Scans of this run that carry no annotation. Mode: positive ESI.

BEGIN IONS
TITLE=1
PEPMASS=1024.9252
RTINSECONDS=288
86.095 19
116.068 76
120.077 100
136.073 32
176.103 25
221.124 41
229.149 41
234.139 19
249.117 35
1024.932 18
END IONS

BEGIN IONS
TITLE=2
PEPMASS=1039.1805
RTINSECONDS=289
116.068 79
120.077 68
136.073 17
177.098 100
205.093 47
229.150 36
237.118 34
288.131 16
306.138 27
1039.179 21
END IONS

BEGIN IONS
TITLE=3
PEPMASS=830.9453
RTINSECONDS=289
86.094 20
116.068 57
120.077 97
136.072 29
177.098 100
178.101 15
205.092 26
229.150 20
234.140 15
237.119 47
END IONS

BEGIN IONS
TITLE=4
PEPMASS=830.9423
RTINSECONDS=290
86.094 25
116.068 71
120.078 92
121.082 13
136.073 28
177.098 100
205.093 26
229.150 22
237.118 48
265.114 10
END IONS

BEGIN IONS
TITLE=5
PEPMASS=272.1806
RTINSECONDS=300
109.099 28
125.091 14
135.078 10
137.092 19
139.073 24
149.129 24
151.145 31
167.139 23
191.139 14
195.134 100
END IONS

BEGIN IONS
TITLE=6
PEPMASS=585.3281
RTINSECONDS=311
123.114 36
124.116 6
202.104 31
216.119 37
324.211 34
325.212 7
371.211 100
372.214 22
397.228 6
585.327 49
END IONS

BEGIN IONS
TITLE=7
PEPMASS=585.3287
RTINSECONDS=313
102.090 3
115.035 3
123.113 11
159.062 16
176.089 3
216.119 100
217.122 15
242.132 4
371.211 7
585.327 26
END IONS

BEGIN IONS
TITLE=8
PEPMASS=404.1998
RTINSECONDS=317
85.027 6
93.068 10
105.067 100
106.071 12
111.041 12
119.046 26
121.062 95
122.066 8
129.052 11
147.063 9
END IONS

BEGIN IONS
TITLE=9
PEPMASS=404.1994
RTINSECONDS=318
93.068 20
99.042 4
105.067 100
106.071 9
111.041 9
119.047 22
121.062 86
122.065 8
129.052 12
147.062 9
END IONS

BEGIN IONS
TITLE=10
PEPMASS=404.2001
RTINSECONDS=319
85.027 4
93.068 23
105.068 97
106.071 9
111.042 8
119.046 12
121.062 100
122.066 8
129.052 13
147.062 8
END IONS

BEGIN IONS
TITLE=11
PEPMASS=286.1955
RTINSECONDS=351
109.098 23
135.076 14
137.093 11
139.072 14
149.129 21
151.145 25
167.139 22
191.139 12
195.135 100
196.139 10
END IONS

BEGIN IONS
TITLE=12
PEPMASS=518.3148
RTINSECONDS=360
86.095 3
104.105 21
105.109 2
124.999 6
184.070 100
185.075 4
258.111 2
335.252 3
500.302 5
518.316 18
END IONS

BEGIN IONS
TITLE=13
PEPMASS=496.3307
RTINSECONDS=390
86.096 4
104.105 22
124.996 12
166.060 4
184.069 100
185.074 8
258.106 4
313.269 4
478.326 4
496.332 17
END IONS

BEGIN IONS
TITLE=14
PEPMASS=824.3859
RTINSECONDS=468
126.054 7
138.053 27
144.065 6
168.063 29
186.075 10
204.084 20
366.136 10
552.493 100
553.496 40
554.498 9
END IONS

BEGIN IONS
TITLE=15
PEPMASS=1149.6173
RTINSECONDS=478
162.073 9
261.034 9
280.259 1
298.270 2
552.493 100
553.498 33
554.502 6
598.132 10
599.136 2
1149.616 12
END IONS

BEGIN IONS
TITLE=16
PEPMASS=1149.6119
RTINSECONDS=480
162.073 10
261.034 12
534.481 2
552.494 100
553.497 32
554.499 8
555.500 2
598.131 11
599.135 3
1149.618 12
END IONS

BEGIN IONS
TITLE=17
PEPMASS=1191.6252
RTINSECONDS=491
126.053 1
138.053 3
168.065 2
186.074 3
204.084 10
261.034 1
298.272 2
552.494 100
553.497 35
554.500 7
END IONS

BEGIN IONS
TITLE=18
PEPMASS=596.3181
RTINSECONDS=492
126.052 21
138.052 100
144.064 36
168.063 24
186.075 19
204.086 16
280.260 14
298.271 21
552.494 85
553.498 31
END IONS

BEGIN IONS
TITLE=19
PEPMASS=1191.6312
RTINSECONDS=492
126.054 2
138.053 3
168.063 2
186.073 3
204.085 10
298.272 2
534.484 1
552.494 100
553.497 34
554.500 7
END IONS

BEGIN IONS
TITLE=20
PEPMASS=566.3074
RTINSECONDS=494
126.055 6
144.064 10
162.075 26
245.228 8
261.032 15
262.250 100
263.254 22
516.471 31
517.477 11
534.487 4
END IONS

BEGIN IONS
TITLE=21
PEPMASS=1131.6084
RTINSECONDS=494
162.074 14
261.034 20
262.250 21
516.475 42
517.478 13
534.483 100
535.487 36
598.133 23
952.532 9
1131.609 19
END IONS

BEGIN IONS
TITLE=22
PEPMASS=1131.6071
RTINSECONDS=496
162.074 17
261.034 19
262.250 22
516.473 45
517.476 15
534.484 100
535.487 35
598.134 21
952.530 9
1131.609 18
END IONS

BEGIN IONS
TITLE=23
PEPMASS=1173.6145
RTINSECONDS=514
138.053 5
186.075 6
204.085 17
262.251 14
516.474 34
517.477 12
534.485 100
535.488 37
536.491 8
952.529 9
END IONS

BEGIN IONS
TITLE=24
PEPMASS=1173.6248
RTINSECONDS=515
138.054 6
186.073 5
204.084 18
262.252 15
516.475 34
517.477 12
534.484 100
535.488 37
536.489 7
952.533 8
END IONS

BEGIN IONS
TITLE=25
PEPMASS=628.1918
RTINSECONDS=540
223.061 65
225.042 32
281.050 17
285.006 46
299.061 58
355.068 100
356.068 32
357.066 25
359.027 23
371.100 19
END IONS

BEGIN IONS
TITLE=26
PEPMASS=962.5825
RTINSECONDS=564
575.500 4
681.340 6
682.347 3
683.355 5
736.525 4
799.546 3
962.584 100
END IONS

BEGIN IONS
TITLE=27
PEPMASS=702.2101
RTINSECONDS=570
223.060 41
285.010 24
299.060 51
355.069 100
356.069 36
357.065 27
359.026 37
360.029 16
371.100 21
429.084 18
END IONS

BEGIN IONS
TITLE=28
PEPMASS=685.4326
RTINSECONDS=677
685.323 2
685.433 100
END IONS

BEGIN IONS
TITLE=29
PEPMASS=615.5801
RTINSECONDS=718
365.106 4
615.579 100
END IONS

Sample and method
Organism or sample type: Solanum tuberosum
MS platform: maXis
Preparation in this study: C18 reversed-phase UHPLC on a Bruker maXis Impact, positive polarity, LC-MS and LC-MS/MS.
Method: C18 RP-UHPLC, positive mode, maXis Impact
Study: Food potato 2018
Keywords: Food, potato
